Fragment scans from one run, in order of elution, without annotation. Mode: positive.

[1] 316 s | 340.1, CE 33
strong (>30%): 261.2 287.2 322.1
medium (5-30%): 177.2 203.2 221.2 229.3 243.2 269.3 304.4 312.2
weak (<5%): 137.2 195.2 259.2 303.6 305.4

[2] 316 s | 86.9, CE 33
strong (>30%): 86.9
weak (<5%): 56.9 69.0 69.9

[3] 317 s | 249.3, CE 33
strong (>30%): 193.0
medium (5-30%): 194.2

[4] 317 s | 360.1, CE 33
strong (>30%): 343.1
medium (5-30%): 163.1 342.3

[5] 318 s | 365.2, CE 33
strong (>30%): 243.2
medium (5-30%): 244.1
weak (<5%): 319.1

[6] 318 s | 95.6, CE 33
strong (>30%): 95.9
medium (5-30%): 95.0

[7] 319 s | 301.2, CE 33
strong (>30%): 245.0
medium (5-30%): 170.9 246.1 255.2 283.2
weak (<5%): 189.0 269.3 284.0

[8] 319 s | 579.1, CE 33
strong (>30%): 301.3

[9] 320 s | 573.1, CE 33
strong (>30%): 526.5
medium (5-30%): 213.1 267.4 293.4 294.5 295.5 301.2 339.6 383.5 431.6 436.2 437.0 447.1 459.5 466.3 488.4 504.2 505.2 511.6 525.3 527.4 529.4 537.6 539.6 541.4 553.6 554.5 555.7

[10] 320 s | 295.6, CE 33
strong (>30%): 226.8 277.3
medium (5-30%): 232.9 250.7 259.3 263.2 276.3 278.2
weak (<5%): 137.1 179.2 217.1 218.7 231.2 235.2 239.1

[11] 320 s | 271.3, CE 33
strong (>30%): 147.0 161.0 187.1 201.2 215.1 229.3
medium (5-30%): 94.9 107.0 109.1 119.0 121.0 122.9 133.1 135.0 145.0 149.0 159.1 163.1 173.1 175.1 177.2 189.1 191.2 243.1 253.2
weak (<5%): 104.9 216.1 271.0

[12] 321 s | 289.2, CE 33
strong (>30%): 271.3
medium (5-30%): 215.3 231.2

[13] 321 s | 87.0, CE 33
strong (>30%): 86.9
medium (5-30%): 86.0

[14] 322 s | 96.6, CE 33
strong (>30%): 95.9
medium (5-30%): 96.8

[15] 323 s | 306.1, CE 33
strong (>30%): 271.2 289.3
medium (5-30%): 229.1 269.2 273.2 287.3 288.2
weak (<5%): 231.2 243.2

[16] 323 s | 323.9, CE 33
strong (>30%): 287.5 288.4 291.0 305.2 306.3
medium (5-30%): 99.9 113.1 187.1 218.3 221.3 243.1 244.2 260.5 261.6 263.3 277.2 279.4 280.3 286.5 307.1 308.5 309.3
weak (<5%): 98.8 207.1 258.4 271.4 278.4 292.2

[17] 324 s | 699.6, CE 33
strong (>30%): 537.5
medium (5-30%): 365.2 538.5

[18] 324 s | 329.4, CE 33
strong (>30%): 311.2
medium (5-30%): 312.3

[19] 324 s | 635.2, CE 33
strong (>30%): 329.3
weak (<5%): 617.7

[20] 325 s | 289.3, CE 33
strong (>30%): 231.1 271.3
medium (5-30%): 133.1 135.1 215.3 245.4
weak (<5%): 122.9 147.0 149.0 161.1 201.1 205.3 229.1

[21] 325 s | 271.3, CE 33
strong (>30%): 147.1 161.1 173.2 187.1 201.2 215.1 229.2
medium (5-30%): 80.9 95.0 105.1 109.0 119.0 120.9 123.0 133.0 135.0 145.1 149.1 159.1 163.1 174.4 175.1 177.1 188.4 189.1 191.3 216.2 243.2

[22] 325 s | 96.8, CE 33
strong (>30%): 95.8 97.0

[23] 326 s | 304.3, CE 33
strong (>30%): 287.1
medium (5-30%): 199.2 286.4

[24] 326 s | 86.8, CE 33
strong (>30%): 87.0
medium (5-30%): 86.2

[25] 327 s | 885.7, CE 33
strong (>30%): 547.6 607.4
medium (5-30%): 548.6 608.4 857.8 858.8
weak (<5%): 283.0 579.5

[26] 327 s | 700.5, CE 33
strong (>30%): 429.3 683.4
medium (5-30%): 357.3 358.4 430.3 539.6 681.4 682.7
weak (<5%): 269.3 375.3

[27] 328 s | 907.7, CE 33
strong (>30%): 553.4
medium (5-30%): 554.4 629.5
weak (<5%): 287.1 628.6 630.6

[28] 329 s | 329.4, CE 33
strong (>30%): 187.1 311.3
medium (5-30%): 188.3 269.3 310.6 312.5
weak (<5%): 227.2 293.3 296.4

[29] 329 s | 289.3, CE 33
strong (>30%): 271.2
medium (5-30%): 135.1 161.2 215.3 231.3 245.3
weak (<5%): 123.0 132.9 147.1 149.1 165.0 175.2 179.2 201.2 203.2 205.2 229.2 233.1

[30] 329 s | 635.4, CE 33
strong (>30%): 329.4

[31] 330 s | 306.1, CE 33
strong (>30%): 271.2 289.3
medium (5-30%): 179.1 205.2 215.2 231.2 233.2 288.3
weak (<5%): 287.5

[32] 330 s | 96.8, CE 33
strong (>30%): 95.8
medium (5-30%): 96.9

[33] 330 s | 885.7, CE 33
strong (>30%): 547.5 607.4
medium (5-30%): 548.4 608.5 857.9 858.9
weak (<5%): 579.5

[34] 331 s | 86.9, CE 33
strong (>30%): 86.9
medium (5-30%): 86.0

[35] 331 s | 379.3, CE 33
strong (>30%): 250.2 361.8

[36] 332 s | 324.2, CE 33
strong (>30%): 99.8 277.4 291.1 292.3 305.3 306.4
medium (5-30%): 113.1 206.1 221.3 227.5 245.2 247.3 259.5 263.2 267.4 271.4 278.4 279.3 280.3 286.3 287.3 288.5 295.2 304.1 307.4 308.2 309.0 310.3

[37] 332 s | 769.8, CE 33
strong (>30%): 491.4 519.4
medium (5-30%): 492.5 520.5

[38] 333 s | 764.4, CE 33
strong (>30%): 585.7
medium (5-30%): 335.4 567.5
weak (<5%): 307.3 729.2

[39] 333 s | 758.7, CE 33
strong (>30%): 281.1
medium (5-30%): 249.1 265.2 266.4 282.1 298.4 299.0 325.0 327.0 341.2 342.2 355.0 358.9 415.1 429.2 430.3 478.7 502.9 504.3
weak (<5%): 344.8 445.5 479.6 496.3 565.7 689.4

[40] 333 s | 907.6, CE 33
strong (>30%): 553.3 554.4
medium (5-30%): 629.4 630.5
weak (<5%): 628.3

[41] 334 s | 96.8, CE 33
strong (>30%): 95.9
medium (5-30%): 96.8

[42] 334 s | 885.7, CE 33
strong (>30%): 547.4 607.4
medium (5-30%): 548.4 608.5 857.8 858.7
weak (<5%): 579.4

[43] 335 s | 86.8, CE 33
strong (>30%): 86.8
weak (<5%): 55.0 69.9

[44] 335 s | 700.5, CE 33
strong (>30%): 357.3 429.3 683.6
medium (5-30%): 358.5 375.2 430.3 681.5 682.7
weak (<5%): 269.2 385.4 411.4

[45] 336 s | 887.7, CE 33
strong (>30%): 547.6 607.4 608.4
medium (5-30%): 548.6 609.4 857.8 858.8
weak (<5%): 549.5

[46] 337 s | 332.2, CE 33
strong (>30%): 313.4 315.3
medium (5-30%): 175.2 231.1 269.1 277.3 283.5 284.6 299.2 314.4
weak (<5%): 177.0 245.3 251.3 252.9 263.2 272.4 285.9 297.3 300.1 301.2 303.0 317.8

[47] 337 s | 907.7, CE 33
strong (>30%): 553.3 554.4
medium (5-30%): 629.4
weak (<5%): 628.3 630.4

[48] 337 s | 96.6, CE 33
strong (>30%): 95.9
medium (5-30%): 97.0

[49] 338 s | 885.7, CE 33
strong (>30%): 547.5 607.4
medium (5-30%): 548.6 608.6 857.9 858.9
weak (<5%): 579.5

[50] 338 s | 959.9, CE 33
strong (>30%): 681.5
medium (5-30%): 519.5 682.6
weak (<5%): 797.8

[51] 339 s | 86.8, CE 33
strong (>30%): 86.9
medium (5-30%): 86.0

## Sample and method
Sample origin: Nicotiana tabacum
Sample: method: LC-MS positive ion mode, Thermo LTQ; strain: White Burley; material: leaf
Dataset: M-CMV infected Nicotiana tabacum
